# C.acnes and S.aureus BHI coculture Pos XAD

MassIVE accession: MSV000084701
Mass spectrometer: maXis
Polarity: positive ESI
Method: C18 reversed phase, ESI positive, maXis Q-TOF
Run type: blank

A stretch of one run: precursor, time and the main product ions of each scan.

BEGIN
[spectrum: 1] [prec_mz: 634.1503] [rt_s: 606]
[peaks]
223.0633 <6%>
224.0638 <3%>
225.0576 <6%>
226.0467 <4%>
227.0400 <3%>
285.0109 <3%>
286.0103 <2%>
287.0065 <6%>
299.0630 <5%>
300.0617 <5%>
301.0619 <6%>
302.0593 <3%>
355.0686 <4%>
356.0681 <6%>
357.0662 <10%>
358.0669 <8%>
359.0643 <5%>
360.0275 <2%>
361.0257 <3%>
362.0233 <3%>
374.0941 <2%>
634.1501 <100%>
END

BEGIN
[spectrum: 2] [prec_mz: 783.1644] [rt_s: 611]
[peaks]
116.0773 <5%>
118.0886 <5%>
124.0876 <9%>
167.0646 <5%>
223.0634 <18%>
224.0668 <8%>
297.0875 <6%>
299.0596 <16%>
300.0556 <5%>
355.0691 <14%>
356.0708 <11%>
357.0711 <13%>
429.1038 <6%>
495.2636 <23%>
496.2651 <8%>
551.3235 <19%>
552.3277 <14%>
607.3787 <15%>
608.3909 <8%>
609.3998 <5%>
663.4481 <8%>
783.1746 <100%>
END

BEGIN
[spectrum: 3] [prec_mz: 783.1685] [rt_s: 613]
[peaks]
118.0848 <5%>
122.0991 <5%>
124.0845 <11%>
167.0527 <9%>
223.0624 <16%>
225.0437 <6%>
228.0237 <6%>
299.0662 <9%>
300.0588 <6%>
355.0601 <6%>
356.0723 <12%>
357.0734 <10%>
359.0251 <9%>
373.0795 <7%>
375.0642 <7%>
431.0970 <7%>
495.2603 <15%>
551.3228 <12%>
552.3262 <10%>
607.3913 <12%>
663.4678 <10%>
783.1639 <100%>
END

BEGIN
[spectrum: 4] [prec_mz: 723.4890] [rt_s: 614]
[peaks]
383.1396 <3%>
439.1963 <8%>
440.2067 <2%>
477.2299 <2%>
495.2635 <34%>
496.2693 <16%>
497.2691 <2%>
504.3256 <2%>
551.3278 <31%>
552.3289 <9%>
553.3398 <4%>
563.3190 <2%>
579.3113 <3%>
607.3919 <23%>
608.3937 <12%>
609.3925 <3%>
663.4570 <13%>
664.4668 <7%>
665.4730 <3%>
685.4347 <100%>
686.4366 <34%>
723.4992 <2%>
END

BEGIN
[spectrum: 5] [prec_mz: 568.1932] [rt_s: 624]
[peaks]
167.0563 <9%>
223.0651 <19%>
225.0461 <31%>
237.0795 <55%>
238.0807 <13%>
281.2975 <8%>
282.2786 <100%>
283.2875 <28%>
285.0082 <18%>
299.0580 <24%>
299.2995 <28%>
300.0615 <15%>
301.0555 <10%>
309.3220 <12%>
310.3091 <94%>
311.3161 <23%>
312.3135 <9%>
327.3354 <19%>
355.0699 <13%>
356.0711 <11%>
359.0290 <10%>
565.3518 <12%>
END

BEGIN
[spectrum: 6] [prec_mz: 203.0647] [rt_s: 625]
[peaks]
96.0375 <5%>
106.0680 <6%>
123.0955 <5%>
145.9720 <6%>
163.0313 <5%>
170.0874 <7%>
188.0415 <19%>
190.0719 <6%>
203.0654 <100%>
END

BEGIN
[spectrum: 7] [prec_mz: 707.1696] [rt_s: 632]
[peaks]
167.0557 <4%>
223.0642 <9%>
224.0645 <5%>
225.0499 <5%>
285.0085 <4%>
286.0129 <3%>
287.0077 <3%>
299.0613 <11%>
300.0625 <6%>
301.0591 <8%>
355.0673 <11%>
356.0692 <10%>
357.0676 <13%>
358.0695 <4%>
359.0261 <7%>
360.0268 <6%>
361.0251 <8%>
362.0280 <3%>
373.0935 <4%>
430.0898 <3%>
431.0844 <4%>
707.1681 <100%>
END

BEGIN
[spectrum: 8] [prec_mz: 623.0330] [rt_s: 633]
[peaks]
125.9922 <5%>
287.9445 <4%>
289.9430 <6%>
290.9276 <5%>
292.9236 <4%>
329.9627 <5%>
331.9507 <14%>
333.9517 <6%>
351.9611 <9%>
393.9702 <19%>
395.9659 <4%>
413.9775 <11%>
415.9700 <15%>
455.9853 <16%>
457.9831 <6%>
475.9934 <19%>
477.9880 <35%>
478.9846 <4%>
540.0070 <99%>
541.0087 <10%>
558.0170 <26%>
623.0319 <100%>
END

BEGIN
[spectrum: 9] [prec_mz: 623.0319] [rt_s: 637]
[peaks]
269.9365 <4%>
289.9450 <5%>
331.9517 <13%>
349.9646 <4%>
351.9586 <10%>
352.9417 <5%>
354.9390 <4%>
371.9752 <4%>
393.9704 <24%>
413.9720 <16%>
415.9714 <19%>
455.9841 <25%>
457.9756 <5%>
475.9917 <19%>
476.9940 <5%>
477.9902 <42%>
478.9948 <4%>
540.0058 <100%>
541.0074 <10%>
558.0137 <30%>
559.0187 <6%>
623.0320 <93%>
END

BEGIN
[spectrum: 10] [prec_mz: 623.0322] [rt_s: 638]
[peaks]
125.9926 <6%>
248.9816 <5%>
289.9417 <7%>
290.9258 <5%>
331.9511 <10%>
333.9491 <6%>
351.9556 <9%>
353.9553 <5%>
393.9716 <23%>
413.9798 <11%>
414.9691 <5%>
415.9736 <13%>
455.9881 <20%>
457.9853 <6%>
475.9920 <21%>
477.9871 <32%>
478.9844 <5%>
540.0044 <83%>
541.0101 <5%>
558.0156 <28%>
559.0151 <6%>
623.0317 <100%>
END

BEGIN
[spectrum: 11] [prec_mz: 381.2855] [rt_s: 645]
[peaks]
112.0729 <10%>
126.0917 <28%>
145.0026 <6%>
164.1121 <8%>
170.9868 <11%>
176.0759 <7%>
178.0861 <21%>
178.1213 <9%>
180.1077 <15%>
225.1614 <27%>
234.1122 <53%>
235.1477 <10%>
236.1321 <13%>
263.1409 <14%>
263.1761 <11%>
291.1729 <59%>
292.1720 <16%>
293.1904 <7%>
336.2238 <47%>
337.2318 <11%>
379.1945 <10%>
381.2854 <100%>
END

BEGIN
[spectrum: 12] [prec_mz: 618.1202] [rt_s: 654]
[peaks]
223.0641 <6%>
224.0684 <7%>
225.0611 <5%>
299.0564 <8%>
300.0615 <7%>
301.0598 <5%>
331.9585 <5%>
333.9483 <4%>
357.0679 <7%>
358.0650 <7%>
393.9730 <7%>
395.9706 <5%>
415.9688 <8%>
455.9930 <12%>
475.9926 <14%>
477.9891 <14%>
540.0032 <58%>
558.0162 <9%>
559.5195 <11%>
615.5826 <22%>
616.5828 <13%>
618.1178 <100%>
END

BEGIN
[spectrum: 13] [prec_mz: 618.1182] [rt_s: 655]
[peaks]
225.0394 <8%>
227.0408 <8%>
300.0700 <12%>
301.0596 <7%>
333.9464 <8%>
351.9592 <7%>
356.0769 <7%>
357.0710 <10%>
358.0649 <7%>
393.9678 <13%>
413.9762 <12%>
415.9737 <15%>
455.9845 <16%>
475.9935 <12%>
477.9879 <34%>
540.0004 <66%>
558.0128 <30%>
559.5200 <16%>
560.5176 <9%>
615.5773 <62%>
616.5823 <25%>
618.1182 <100%>
END

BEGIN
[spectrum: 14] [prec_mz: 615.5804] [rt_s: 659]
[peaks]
101.0747 <5%>
129.0686 <6%>
245.0884 <6%>
299.0614 <7%>
302.0472 <6%>
363.1437 <6%>
389.0703 <5%>
416.1207 <7%>
559.5090 <21%>
560.5175 <8%>
615.5840 <100%>
END

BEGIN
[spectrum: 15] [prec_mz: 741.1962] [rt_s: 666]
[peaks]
149.0432 <10%>
167.0572 <38%>
168.0564 <5%>
225.0423 <24%>
239.0948 <25%>
240.0947 <5%>
241.0911 <6%>
281.0511 <10%>
285.0094 <11%>
299.0612 <100%>
300.0603 <21%>
301.0601 <12%>
341.0182 <4%>
344.9756 <17%>
345.9784 <5%>
355.0679 <12%>
359.0271 <41%>
360.0303 <16%>
361.0245 <11%>
415.0383 <15%>
416.0343 <6%>
429.0835 <4%>
END

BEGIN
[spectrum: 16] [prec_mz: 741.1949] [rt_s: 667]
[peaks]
149.0461 <11%>
167.0560 <44%>
225.0441 <29%>
239.0954 <27%>
240.0969 <7%>
241.0950 <5%>
281.0499 <18%>
285.0081 <10%>
299.0609 <100%>
300.0624 <21%>
301.0601 <15%>
303.0142 <5%>
344.9785 <16%>
345.9797 <5%>
355.0685 <16%>
356.0634 <5%>
359.0281 <47%>
360.0297 <17%>
361.0194 <12%>
415.0379 <17%>
416.0389 <12%>
429.0872 <5%>
END

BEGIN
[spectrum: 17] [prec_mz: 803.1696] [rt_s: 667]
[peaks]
167.0566 <3%>
211.0224 <5%>
212.0267 <4%>
285.0379 <12%>
286.0370 <3%>
299.0624 <6%>
359.0556 <50%>
360.0587 <20%>
361.0523 <6%>
377.0647 <4%>
415.0351 <5%>
467.1013 <84%>
468.1019 <26%>
469.0969 <17%>
470.0975 <5%>
541.1203 <100%>
542.1205 <46%>
543.1175 <40%>
544.1131 <4%>
615.1339 <7%>
617.1414 <6%>
800.1651 <3%>
END

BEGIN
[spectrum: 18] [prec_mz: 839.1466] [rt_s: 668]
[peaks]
111.0055 <3%>
167.0607 <3%>
176.0689 <4%>
223.0621 <3%>
227.0237 <3%>
285.0284 <4%>
299.0688 <4%>
301.0515 <3%>
355.0765 <4%>
357.0645 <3%>
359.0605 <4%>
371.1046 <4%>
419.0036 <3%>
467.1117 <3%>
475.0144 <3%>
781.1933 <100%>
782.1935 <69%>
783.1881 <62%>
784.1915 <18%>
785.1967 <8%>
796.9532 <3%>
836.1439 <4%>
END

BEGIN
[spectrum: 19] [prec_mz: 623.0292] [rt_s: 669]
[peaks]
289.9382 <8%>
290.0063 <6%>
290.9319 <5%>
311.9503 <7%>
331.9484 <8%>
351.9553 <10%>
353.9646 <6%>
393.9678 <29%>
395.9616 <7%>
413.9789 <17%>
415.9706 <24%>
455.9887 <12%>
457.9860 <6%>
476.0009 <15%>
477.9893 <37%>
478.9816 <6%>
540.0081 <73%>
541.0064 <7%>
558.0133 <29%>
559.0260 <6%>
602.0194 <5%>
623.0293 <100%>
END

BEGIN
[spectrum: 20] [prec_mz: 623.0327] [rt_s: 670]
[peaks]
125.9950 <7%>
274.9306 <6%>
289.9406 <8%>
329.9619 <9%>
331.9551 <15%>
351.9617 <16%>
353.9600 <8%>
371.9749 <6%>
373.9622 <5%>
393.9704 <20%>
413.9801 <19%>
415.9717 <13%>
455.9874 <17%>
457.9806 <7%>
475.9907 <33%>
477.9871 <38%>
478.9796 <8%>
540.0054 <96%>
541.0107 <18%>
558.0158 <45%>
602.0251 <6%>
623.0336 <100%>
END

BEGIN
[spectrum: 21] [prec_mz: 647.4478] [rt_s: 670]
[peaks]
114.0655 <5%>
159.9834 <7%>
195.0979 <11%>
241.1116 <10%>
302.7993 <6%>
369.2140 <8%>
391.2104 <25%>
392.2117 <6%>
462.1445 <6%>
475.3279 <9%>
489.3524 <17%>
490.3495 <9%>
645.3751 <6%>
647.4540 <100%>
END

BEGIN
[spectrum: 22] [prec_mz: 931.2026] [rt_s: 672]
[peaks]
163.0053 <6%>
175.0078 <6%>
225.0373 <11%>
247.1313 <6%>
299.0660 <13%>
360.0331 <8%>
361.0369 <8%>
401.1045 <6%>
931.2021 <100%>
END

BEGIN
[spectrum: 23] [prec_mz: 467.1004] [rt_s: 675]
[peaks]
132.9908 <5%>
190.0812 <6%>
209.0802 <5%>
212.2345 <6%>
213.1196 <7%>
226.9497 <6%>
263.0112 <6%>
401.2559 <5%>
464.2404 <8%>
467.0999 <100%>
END

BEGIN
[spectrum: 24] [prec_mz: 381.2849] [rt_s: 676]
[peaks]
112.0790 <14%>
126.0927 <30%>
145.0039 <11%>
154.9707 <9%>
168.1000 <10%>
172.9821 <10%>
176.0737 <7%>
206.1197 <21%>
225.1588 <13%>
226.1692 <7%>
234.1107 <38%>
263.1364 <16%>
279.1657 <8%>
291.1697 <100%>
292.1682 <13%>
293.1728 <8%>
306.2200 <9%>
322.2175 <12%>
336.2278 <89%>
337.2325 <23%>
338.2405 <8%>
381.2831 <79%>
END

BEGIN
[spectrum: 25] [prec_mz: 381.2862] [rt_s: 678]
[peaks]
112.0746 <15%>
126.0957 <14%>
176.0663 <20%>
178.0924 <11%>
178.1214 <11%>
180.1027 <14%>
206.1184 <13%>
225.1618 <25%>
234.1139 <66%>
236.1274 <16%>
263.1383 <30%>
279.1698 <29%>
281.1769 <9%>
291.1694 <85%>
292.1736 <10%>
295.2028 <10%>
308.1959 <10%>
308.2289 <10%>
336.2248 <60%>
352.2559 <9%>
379.2693 <10%>
381.2871 <100%>
END

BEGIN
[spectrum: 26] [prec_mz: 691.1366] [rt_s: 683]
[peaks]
107.0892 <2%>
128.0324 <2%>
135.0064 <2%>
223.0647 <9%>
224.0637 <4%>
225.0552 <10%>
227.0393 <2%>
281.0484 <3%>
285.0083 <2%>
299.0574 <10%>
300.0596 <6%>
301.0579 <5%>
341.2082 <2%>
355.0717 <6%>
356.0742 <4%>
357.0651 <6%>
359.0299 <2%>
373.0938 <2%>
687.4904 <6%>
688.4797 <6%>
689.4659 <3%>
691.1391 <100%>
END

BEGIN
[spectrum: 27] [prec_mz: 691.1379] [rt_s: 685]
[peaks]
223.0638 <6%>
224.0644 <4%>
225.0383 <3%>
225.0656 <5%>
226.0464 <2%>
227.0384 <2%>
282.0563 <1%>
299.0609 <10%>
300.0642 <5%>
301.0586 <8%>
302.0572 <2%>
355.0717 <4%>
356.0722 <2%>
357.0655 <5%>
358.0658 <2%>
359.0307 <2%>
359.0680 <2%>
360.0326 <2%>
361.0151 <1%>
373.0985 <2%>
689.4799 <1%>
691.1377 <100%>
END

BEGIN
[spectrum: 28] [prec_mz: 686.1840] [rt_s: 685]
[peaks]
223.0641 <66%>
224.0649 <10%>
225.0440 <51%>
226.0444 <7%>
227.0283 <5%>
281.0504 <16%>
285.0101 <12%>
297.0824 <10%>
298.0753 <5%>
299.0612 <100%>
300.0641 <18%>
301.0572 <7%>
303.0200 <5%>
341.0183 <6%>
355.0696 <65%>
356.0718 <22%>
357.0671 <13%>
359.0281 <16%>
371.1034 <9%>
373.0794 <8%>
429.0883 <12%>
430.0862 <8%>
END

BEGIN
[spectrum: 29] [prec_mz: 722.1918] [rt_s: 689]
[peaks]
177.0623 <19%>
223.1105 <24%>
228.0298 <15%>
239.0804 <30%>
299.0689 <17%>
356.0541 <15%>
357.0639 <47%>
359.0352 <18%>
361.0269 <48%>
432.0898 <20%>
437.2036 <16%>
679.0020 <17%>
719.5522 <19%>
722.1899 <100%>
END

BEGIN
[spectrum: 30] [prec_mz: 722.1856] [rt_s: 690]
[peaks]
181.0712 <7%>
198.1438 <6%>
223.0626 <11%>
226.0420 <8%>
227.0388 <9%>
237.0633 <6%>
239.0750 <9%>
299.0687 <8%>
300.0620 <15%>
301.0547 <10%>
302.0686 <8%>
303.0588 <7%>
356.0701 <14%>
357.0596 <8%>
359.0276 <7%>
361.0172 <9%>
362.0329 <7%>
481.2376 <7%>
563.1259 <6%>
651.3328 <6%>
719.5018 <10%>
722.1837 <100%>
END

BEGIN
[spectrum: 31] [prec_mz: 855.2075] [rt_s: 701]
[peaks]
223.0620 <5%>
225.0452 <2%>
285.0099 <3%>
286.0100 <2%>
287.0073 <3%>
299.0642 <9%>
300.0604 <4%>
301.0594 <5%>
355.0709 <13%>
356.0692 <13%>
357.0675 <10%>
358.0676 <4%>
359.0269 <7%>
360.0266 <3%>
361.0237 <4%>
371.1012 <5%>
372.1023 <4%>
373.0931 <4%>
374.0844 <2%>
430.0859 <3%>
431.0837 <3%>
855.2083 <100%>
END

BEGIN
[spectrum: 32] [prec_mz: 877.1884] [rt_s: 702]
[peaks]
136.9998 <5%>
211.0201 <5%>
285.0414 <5%>
299.0632 <3%>
359.0564 <32%>
360.0568 <6%>
361.0565 <10%>
433.0756 <34%>
434.0810 <15%>
435.0790 <4%>
467.1036 <48%>
468.0976 <12%>
469.1000 <15%>
470.0949 <4%>
541.0427 <4%>
541.1218 <100%>
542.1219 <55%>
543.1163 <26%>
544.1174 <10%>
615.1408 <14%>
616.1490 <7%>
617.1409 <5%>
END

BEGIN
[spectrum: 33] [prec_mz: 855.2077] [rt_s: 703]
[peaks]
167.0554 <4%>
223.0627 <5%>
225.0447 <4%>
285.0104 <5%>
286.0114 <3%>
299.0610 <11%>
300.0621 <5%>
301.0619 <5%>
355.0688 <18%>
356.0700 <13%>
357.0674 <14%>
358.0639 <4%>
359.0269 <8%>
360.0275 <5%>
361.0247 <6%>
371.0994 <6%>
372.1000 <4%>
373.0947 <5%>
429.0884 <3%>
430.0889 <3%>
431.0853 <4%>
855.2061 <100%>
END

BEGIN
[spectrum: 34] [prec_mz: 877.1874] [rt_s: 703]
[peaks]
137.0035 <4%>
167.0556 <2%>
211.0201 <8%>
285.0370 <4%>
359.0570 <40%>
360.0547 <11%>
361.0503 <3%>
433.0741 <26%>
434.0744 <14%>
435.0767 <10%>
467.0990 <36%>
468.1034 <15%>
469.1018 <12%>
470.0963 <2%>
541.0446 <3%>
541.1217 <100%>
542.1196 <52%>
543.1209 <32%>
544.1259 <9%>
615.1356 <10%>
616.1350 <8%>
617.1182 <4%>
END

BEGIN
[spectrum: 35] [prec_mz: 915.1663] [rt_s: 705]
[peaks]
301.1371 <7%>
369.1147 <6%>
469.1015 <7%>
541.1227 <7%>
573.9723 <5%>
729.1187 <5%>
855.2064 <100%>
856.2090 <100%>
857.2011 <59%>
858.2097 <35%>
859.2091 <11%>
915.1714 <9%>
END

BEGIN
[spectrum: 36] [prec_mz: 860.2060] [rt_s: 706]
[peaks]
856.1275 <3%>
856.2054 <38%>
857.2075 <100%>
858.2062 <80%>
860.2068 <18%>
END

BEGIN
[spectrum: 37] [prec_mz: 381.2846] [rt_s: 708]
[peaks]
112.0772 <18%>
126.0920 <14%>
166.0909 <9%>
176.0680 <16%>
178.0905 <7%>
180.1022 <15%>
206.1190 <8%>
225.1593 <11%>
234.1127 <39%>
235.1141 <6%>
236.1224 <13%>
263.1376 <22%>
279.0883 <7%>
279.1656 <13%>
291.1217 <7%>
291.1679 <100%>
292.1704 <10%>
293.1869 <6%>
322.2251 <7%>
336.2258 <66%>
337.2245 <11%>
381.2845 <88%>
END

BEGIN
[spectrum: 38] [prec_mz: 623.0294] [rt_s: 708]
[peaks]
175.0351 <12%>
204.0274 <8%>
226.9634 <8%>
331.9515 <22%>
333.9489 <9%>
349.9670 <9%>
351.9673 <15%>
353.9553 <15%>
393.9704 <9%>
413.9758 <21%>
415.9808 <12%>
455.9951 <8%>
457.9770 <12%>
475.9966 <19%>
477.9861 <29%>
478.9969 <9%>
540.0060 <100%>
541.0067 <20%>
558.0178 <37%>
559.0294 <8%>
621.4153 <11%>
623.0347 <96%>
END

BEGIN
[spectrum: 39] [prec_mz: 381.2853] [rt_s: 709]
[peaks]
126.0909 <21%>
145.0076 <9%>
167.0542 <5%>
175.0358 <5%>
176.0675 <8%>
178.0824 <14%>
203.1216 <5%>
206.0785 <6%>
215.1416 <7%>
225.1554 <9%>
226.1636 <7%>
234.1105 <42%>
235.1113 <6%>
236.1273 <10%>
263.1833 <6%>
279.1656 <12%>
291.1691 <52%>
292.1749 <20%>
293.1802 <7%>
336.2239 <42%>
337.2318 <7%>
381.2844 <100%>
END

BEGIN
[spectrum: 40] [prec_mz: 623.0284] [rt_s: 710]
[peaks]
168.0627 <10%>
175.0323 <9%>
176.0641 <13%>
274.9243 <9%>
287.9471 <15%>
291.9314 <11%>
292.9232 <12%>
331.9543 <23%>
352.9562 <12%>
353.9621 <11%>
395.9675 <13%>
413.9789 <9%>
415.9727 <9%>
435.9834 <13%>
455.9835 <29%>
475.9949 <30%>
477.9843 <49%>
478.9906 <11%>
540.0055 <100%>
541.0108 <12%>
558.0142 <61%>
623.0370 <89%>
END

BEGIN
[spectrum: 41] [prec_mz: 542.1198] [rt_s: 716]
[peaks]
99.0596 <3%>
151.0433 <4%>
161.0201 <3%>
167.0598 <4%>
168.0666 <4%>
178.1777 <3%>
211.0916 <3%>
275.2892 <3%>
284.0450 <3%>
299.0617 <4%>
300.0617 <7%>
301.0616 <11%>
302.0591 <6%>
303.0534 <3%>
309.0343 <3%>
348.9709 <3%>
406.2662 <4%>
499.2827 <3%>
511.4430 <3%>
539.2821 <3%>
542.1208 <100%>
END

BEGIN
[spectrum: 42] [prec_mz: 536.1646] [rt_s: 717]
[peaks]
147.0660 <3%>
149.0457 <9%>
167.0565 <35%>
168.0578 <4%>
223.0618 <5%>
225.0434 <10%>
226.0458 <2%>
239.0945 <11%>
281.0505 <11%>
282.0499 <3%>
282.2775 <2%>
283.0320 <4%>
299.0610 <100%>
300.0611 <24%>
301.0577 <12%>
326.9639 <3%>
344.9749 <17%>
345.9778 <5%>
359.0277 <10%>
360.0269 <4%>
415.0353 <11%>
416.0372 <4%>
END

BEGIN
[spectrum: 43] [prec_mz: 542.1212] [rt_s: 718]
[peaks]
149.0251 <2%>
162.0525 <1%>
167.0568 <4%>
168.0583 <1%>
169.0530 <2%>
226.0553 <1%>
229.0399 <1%>
240.0958 <2%>
249.1197 <1%>
283.0570 <2%>
285.0274 <1%>
286.0477 <1%>
299.0596 <6%>
300.0667 <2%>
301.0580 <7%>
302.0555 <3%>
303.0583 <3%>
304.0560 <1%>
346.9792 <2%>
419.0332 <1%>
499.2591 <3%>
542.1219 <100%>
END

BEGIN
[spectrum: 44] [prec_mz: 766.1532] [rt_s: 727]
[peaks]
176.0678 <6%>
223.0634 <10%>
224.0656 <16%>
225.0409 <8%>
225.0605 <9%>
226.0525 <4%>
286.0095 <5%>
299.0651 <20%>
300.0632 <17%>
301.0602 <17%>
304.0144 <4%>
355.0643 <5%>
355.0932 <4%>
356.0704 <12%>
357.0688 <18%>
358.0809 <9%>
360.0329 <4%>
361.0347 <5%>
373.1033 <4%>
375.0928 <5%>
431.0826 <5%>
766.1545 <100%>
END

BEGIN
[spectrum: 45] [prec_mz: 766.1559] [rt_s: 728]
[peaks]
223.0653 <12%>
224.0677 <9%>
225.0572 <15%>
226.0432 <7%>
227.0447 <5%>
283.0456 <4%>
287.0034 <4%>
297.0825 <4%>
298.0903 <5%>
299.0593 <7%>
300.0652 <10%>
301.0580 <10%>
302.0504 <9%>
355.0695 <12%>
356.0718 <8%>
357.0641 <8%>
358.0650 <7%>
359.0326 <5%>
430.0999 <5%>
431.0917 <4%>
571.0764 <4%>
766.1553 <100%>
END

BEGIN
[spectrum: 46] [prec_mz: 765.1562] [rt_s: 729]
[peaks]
223.0612 <14%>
224.0627 <7%>
225.0473 <13%>
226.0467 <3%>
227.0409 <3%>
285.0126 <8%>
286.0110 <3%>
299.0580 <10%>
300.0663 <6%>
301.0586 <11%>
302.0592 <4%>
355.0657 <11%>
356.0695 <10%>
357.0691 <11%>
358.0662 <3%>
359.0309 <4%>
361.0214 <4%>
372.1028 <3%>
373.0891 <5%>
375.0844 <3%>
431.0849 <4%>
765.1569 <100%>
END

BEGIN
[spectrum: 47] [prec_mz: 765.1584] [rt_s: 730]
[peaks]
223.0647 <23%>
224.0654 <6%>
225.0619 <13%>
226.0439 <13%>
285.0136 <8%>
286.0143 <8%>
298.0786 <4%>
299.0625 <24%>
300.0630 <18%>
301.0574 <13%>
302.0600 <6%>
305.0125 <4%>
355.0702 <23%>
356.0660 <18%>
357.0724 <21%>
359.0319 <6%>
360.0222 <6%>
371.0978 <6%>
372.1064 <5%>
430.0914 <6%>
431.1012 <4%>
765.1572 <100%>
END

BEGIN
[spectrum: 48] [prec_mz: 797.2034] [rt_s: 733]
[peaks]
111.0924 <5%>
140.0690 <5%>
167.0579 <7%>
176.0677 <6%>
237.0803 <11%>
239.0771 <7%>
240.0766 <6%>
285.0094 <9%>
357.0587 <7%>
358.0819 <6%>
359.0395 <5%>
360.0342 <7%>
431.0590 <5%>
432.0988 <5%>
464.0975 <5%>
713.0047 <8%>
795.2072 <100%>
797.1950 <52%>
END

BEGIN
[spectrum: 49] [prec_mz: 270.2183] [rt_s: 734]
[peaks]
98.0630 <10%>
126.0978 <4%>
138.0941 <8%>
140.1085 <16%>
150.0898 <6%>
167.0687 <7%>
167.1188 <18%>
168.1018 <22%>
169.0869 <12%>
169.1114 <7%>
181.1368 <4%>
182.0823 <4%>
197.1203 <4%>
206.1256 <4%>
207.1482 <8%>
208.1443 <5%>
225.1610 <100%>
226.1448 <31%>
268.1633 <4%>
270.2151 <9%>
END

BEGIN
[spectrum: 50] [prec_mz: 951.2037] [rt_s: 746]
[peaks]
211.0210 <5%>
355.0738 <4%>
359.0504 <11%>
433.0721 <43%>
434.0745 <12%>
435.0750 <7%>
436.0754 <4%>
467.0981 <21%>
468.1001 <12%>
469.1087 <6%>
507.0912 <21%>
508.0924 <6%>
509.0782 <5%>
541.1174 <100%>
542.1201 <57%>
543.1185 <24%>
544.1263 <6%>
545.1182 <4%>
615.1483 <23%>
616.1353 <9%>
617.1412 <8%>
618.1218 <4%>
END

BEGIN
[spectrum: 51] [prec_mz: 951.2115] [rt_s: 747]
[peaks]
137.0025 <6%>
211.0243 <6%>
285.0359 <4%>
359.0582 <10%>
433.0739 <41%>
434.0779 <18%>
435.0767 <8%>
467.1020 <36%>
468.1083 <12%>
469.1005 <10%>
507.0927 <7%>
508.1003 <8%>
541.1218 <100%>
542.1224 <33%>
543.1177 <30%>
544.1258 <15%>
615.1003 <4%>
615.1459 <20%>
616.1371 <16%>
617.1393 <12%>
691.1572 <5%>
948.2049 <4%>
END

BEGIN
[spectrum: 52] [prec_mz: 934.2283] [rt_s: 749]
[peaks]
224.0729 <2%>
301.0630 <3%>
357.0607 <2%>
359.0659 <3%>
930.1353 <3%>
930.2298 <58%>
931.1055 <4%>
931.2294 <100%>
932.1093 <3%>
932.2267 <88%>
934.2302 <20%>
END

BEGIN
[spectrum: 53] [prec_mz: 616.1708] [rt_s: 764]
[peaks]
167.0558 <71%>
239.0948 <82%>
240.0937 <52%>
241.0925 <66%>
242.0932 <32%>
285.0094 <47%>
286.0098 <43%>
287.0064 <77%>
288.0073 <40%>
299.0614 <45%>
300.0620 <39%>
301.0594 <60%>
302.0599 <31%>
303.0199 <25%>
305.0213 <27%>
355.0684 <39%>
356.0699 <76%>
357.0663 <100%>
358.0687 <96%>
359.0644 <43%>
420.9906 <29%>
421.9954 <34%>
END

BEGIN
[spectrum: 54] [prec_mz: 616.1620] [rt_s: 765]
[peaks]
167.0562 <59%>
169.0545 <25%>
239.0946 <66%>
240.0967 <48%>
241.0937 <84%>
242.0932 <25%>
285.0116 <27%>
286.0110 <31%>
287.0068 <64%>
299.0591 <32%>
300.0645 <43%>
301.0584 <58%>
302.0612 <40%>
303.0218 <23%>
305.0146 <29%>
355.0692 <26%>
356.0705 <63%>
357.0666 <100%>
358.0668 <73%>
359.0685 <45%>
420.9931 <28%>
421.9955 <34%>
END

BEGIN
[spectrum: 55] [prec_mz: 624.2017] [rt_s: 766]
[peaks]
173.0195 <6%>
175.0348 <11%>
193.0104 <6%>
203.0289 <8%>
214.9944 <6%>
240.0972 <7%>
269.9518 <7%>
277.0190 <6%>
290.9297 <6%>
313.1266 <8%>
316.1328 <6%>
333.1758 <5%>
351.0015 <6%>
373.9644 <7%>
478.2065 <6%>
493.9929 <6%>
539.9993 <12%>
581.0389 <6%>
622.0302 <100%>
END

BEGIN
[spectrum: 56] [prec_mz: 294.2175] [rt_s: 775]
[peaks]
97.0911 <8%>
109.0443 <10%>
125.0702 <23%>
134.0985 <6%>
136.1145 <5%>
137.0720 <21%>
138.0786 <7%>
165.0652 <7%>
190.0832 <8%>
191.1196 <10%>
193.1331 <18%>
221.1660 <37%>
222.1676 <10%>
237.1006 <5%>
237.1263 <20%>
247.1447 <26%>
248.1424 <13%>
249.1606 <100%>
250.1404 <8%>
250.1619 <11%>
292.2072 <5%>
294.2190 <42%>
END

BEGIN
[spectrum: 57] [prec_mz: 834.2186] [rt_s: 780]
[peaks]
223.0625 <57%>
224.0652 <11%>
225.0409 <29%>
281.0542 <11%>
285.0094 <25%>
297.0840 <20%>
299.0623 <67%>
300.0576 <23%>
303.0164 <8%>
304.0245 <9%>
355.0165 <9%>
355.0670 <100%>
356.0677 <27%>
357.0662 <25%>
359.0273 <65%>
360.0341 <13%>
371.1040 <38%>
372.1049 <8%>
373.0879 <18%>
429.0880 <23%>
430.0883 <11%>
431.0883 <10%>
END

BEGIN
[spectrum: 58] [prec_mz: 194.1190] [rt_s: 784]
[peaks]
96.0735 <3%>
103.0555 <5%>
105.0718 <4%>
106.0725 <3%>
107.0224 <3%>
107.0501 <60%>
108.0556 <11%>
108.0849 <3%>
109.0554 <3%>
109.0768 <5%>
111.0919 <4%>
122.0815 <3%>
123.9610 <3%>
132.0808 <3%>
133.0628 <4%>
135.0448 <100%>
136.0514 <13%>
136.0888 <3%>
148.0829 <3%>
152.1463 <3%>
192.1157 <5%>
194.1187 <16%>
END

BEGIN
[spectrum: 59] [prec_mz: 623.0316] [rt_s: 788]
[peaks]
245.9332 <5%>
269.9389 <6%>
289.9434 <7%>
291.9390 <7%>
331.9542 <13%>
349.9627 <6%>
351.9623 <11%>
353.9567 <5%>
391.9761 <4%>
393.9676 <22%>
395.9675 <6%>
413.9756 <13%>
415.9706 <15%>
455.9882 <22%>
457.9824 <8%>
475.9939 <28%>
477.9881 <45%>
478.9810 <5%>
540.0048 <100%>
541.0092 <13%>
558.0146 <35%>
623.0314 <98%>
END

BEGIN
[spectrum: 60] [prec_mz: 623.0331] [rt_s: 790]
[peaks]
289.9425 <6%>
291.9380 <3%>
309.9520 <3%>
329.9570 <4%>
331.9534 <9%>
351.9619 <7%>
393.9704 <19%>
411.9799 <4%>
413.9753 <12%>
415.9727 <13%>
455.9868 <18%>
457.9812 <5%>
475.9925 <21%>
477.9876 <31%>
478.9868 <4%>
540.0066 <83%>
541.0095 <8%>
558.0164 <28%>
559.0197 <4%>
623.0314 <100%>
END

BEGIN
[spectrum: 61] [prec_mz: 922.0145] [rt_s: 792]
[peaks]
116.0758 <3%>
204.0853 <5%>
264.9205 <3%>
274.0935 <7%>
285.0444 <3%>
289.1288 <3%>
317.0792 <3%>
328.1420 <4%>
365.2159 <3%>
426.4980 <3%>
605.8051 <4%>
622.0326 <11%>
711.2946 <4%>
735.9716 <5%>
742.3575 <3%>
756.4818 <3%>
764.6331 <5%>
825.1462 <3%>
863.7220 <3%>
890.6054 <4%>
891.6696 <3%>
922.0106 <100%>
END

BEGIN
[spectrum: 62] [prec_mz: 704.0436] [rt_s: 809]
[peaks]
98.0672 <6%>
143.0847 <5%>
233.1382 <6%>
285.9401 <5%>
454.1659 <6%>
480.5060 <6%>
494.8637 <6%>
498.2936 <5%>
527.8194 <7%>
543.9201 <5%>
553.6142 <7%>
557.9905 <6%>
602.0079 <11%>
603.0197 <5%>
614.7510 <5%>
622.0263 <9%>
623.0318 <8%>
643.8991 <6%>
644.0116 <100%>
645.0097 <19%>
646.0012 <8%>
END

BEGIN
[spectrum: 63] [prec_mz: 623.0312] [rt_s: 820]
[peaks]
289.9428 <7%>
291.9366 <5%>
311.9460 <4%>
329.9592 <4%>
331.9525 <13%>
333.9505 <4%>
351.9594 <10%>
353.9587 <4%>
393.9704 <23%>
395.9687 <4%>
413.9760 <14%>
415.9726 <15%>
455.9871 <21%>
457.9826 <5%>
475.9928 <22%>
477.9911 <37%>
478.9840 <6%>
540.0062 <100%>
541.0099 <12%>
558.0179 <34%>
559.0181 <5%>
623.0316 <96%>
END

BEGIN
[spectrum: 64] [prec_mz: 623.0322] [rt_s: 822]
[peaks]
125.9939 <4%>
289.9433 <6%>
291.9405 <4%>
309.9497 <4%>
311.9479 <5%>
331.9542 <10%>
333.9521 <5%>
351.9583 <7%>
393.9706 <23%>
395.9665 <4%>
413.9763 <16%>
415.9722 <14%>
455.9887 <20%>
457.9827 <6%>
475.9936 <22%>
477.9896 <40%>
478.9889 <5%>
540.0061 <100%>
541.0085 <11%>
558.0167 <32%>
559.0168 <4%>
623.0328 <98%>
END
